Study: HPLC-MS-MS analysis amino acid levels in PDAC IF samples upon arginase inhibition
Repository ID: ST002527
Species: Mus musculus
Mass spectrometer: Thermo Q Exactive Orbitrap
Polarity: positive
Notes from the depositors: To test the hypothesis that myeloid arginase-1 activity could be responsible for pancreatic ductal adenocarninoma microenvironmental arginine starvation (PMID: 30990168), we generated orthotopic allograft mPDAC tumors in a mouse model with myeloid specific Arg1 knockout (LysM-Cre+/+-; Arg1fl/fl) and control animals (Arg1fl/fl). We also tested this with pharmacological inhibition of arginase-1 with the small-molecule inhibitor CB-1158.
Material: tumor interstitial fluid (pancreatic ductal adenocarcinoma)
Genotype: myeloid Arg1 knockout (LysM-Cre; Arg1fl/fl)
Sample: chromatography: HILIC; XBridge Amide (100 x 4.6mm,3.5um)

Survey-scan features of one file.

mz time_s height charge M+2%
225.0292 7 3.8e4 - -
168.1262 7 3.6e4 - -
252.2168 7 3.4e4 - -
112.0950 7 3.4e4 - -
180.1090 7 2.9e4 - -
75.0935 7 2.7e4 - -
145.1698 9 4.4e4 - -
74.0989 12 3.8e4 - -
141.1385 13 6.5e4 - -
185.1646 17 2.9e4 - -
167.1541 18 3.6e4 - -
83.0577 23 6.8e4 - -
83.0515 89 2.5e4 - -
396.6458 97 2.7e4 - -
344.9839 106 2.6e4 - -
146.0187 107 2.1e5 - -
230.8099 107 4.0e4 - -
228.8127 107 3.6e4 - -
394.6485 107 2.6e4 - -
378.6745 112 3.3e4 - -
121.9743 120 5.1e4 - -
79.0291 137 4.6e5 - -
83.0685 174 2.7e4 - -
234.1849 197 2.6e4 - -
492.3230 201 7.9e4 1 -
440.2670 203 4.3e4 - -
81.0477 203 2.9e4 - -
361.2733 206 4.2e4 - -
385.2730 206 4.0e4 1 -
463.3312 208 1.5e5 1 -
371.1008 208 6.3e4 1 17
444.2980 208 5.4e4 - -
462.1462 208 3.1e4 - -
421.2844 209 4.9e5 1 -
488.3238 209 5.0e4 - -
450.3211 209 3.7e4 - -
430.2826 209 2.8e4 - -
480.1564 211 2.2e5 1 25
354.1002 211 3.9e4 - -
379.2375 212 2.4e5 1 -
416.2670 212 1.5e5 1 -
463.1297 212 1.3e5 1 25
208.1694 212 1.0e5 - -
172.1153 212 5.7e4 - -
403.1103 212 5.6e4 - -
245.1746 212 5.4e4 - -
389.0948 212 5.3e4 - -
387.1366 212 4.9e4 - -
83.0517 212 2.6e4 - -
424.2819 214 3.5e5 1 -
209.1534 214 3.0e5 1 -
365.2218 214 2.6e5 1 -
173.1324 214 1.5e5 - -
400.2534 214 1.5e5 - -
460.2935 214 1.5e5 - -
198.1851 214 1.4e5 - -
191.1429 214 1.1e5 - -
386.3261 214 1.0e5 - -
209.1772 214 9.8e4 - -
83.0627 214 9.8e4 - -
408.3071 214 8.5e4 - -
163.1480 214 8.4e4 - -
336.3103 214 7.0e4 - -
476.3677 214 6.9e4 - -
263.1276 214 6.7e4 - -
227.1639 214 6.4e4 - -
373.1205 214 5.9e4 - -
399.1916 214 5.7e4 - -
400.3046 214 5.7e4 - -
181.1584 214 5.5e4 - -
441.7869 214 5.5e4 2 -
452.3363 214 5.1e4 - -
343.1539 214 5.0e4 - -
455.2526 214 4.2e4 - -
490.3836 214 4.1e4 - -
223.0635 214 3.9e4 - -
496.3758 214 3.5e4 - -
337.2734 214 3.4e4 - -
297.0821 214 3.1e4 - -
170.1538 214 3.1e4 - -
199.1930 214 3.0e4 - -
389.1110 214 2.9e4 - -
95.0855 214 2.7e4 - -
444.3786 215 3.5e5 1 -
352.3204 215 3.1e5 1 -
354.3361 215 2.3e5 1 -
446.3830 215 1.5e5 1 -
409.2802 215 1.0e5 - -
412.3892 215 9.7e4 1 -
457.2456 215 9.7e4 1 -
457.3029 215 9.1e4 - -
360.1804 215 7.1e4 - -
392.2537 215 6.7e4 - -
364.3415 215 6.1e4 - -
421.2332 215 5.5e4 - -
450.3066 215 5.3e4 - -
427.2348 216 3.1e5 1 -
462.3529 216 1.5e5 - -
323.1751 216 1.5e5 - -
410.3731 216 1.4e5 1 -
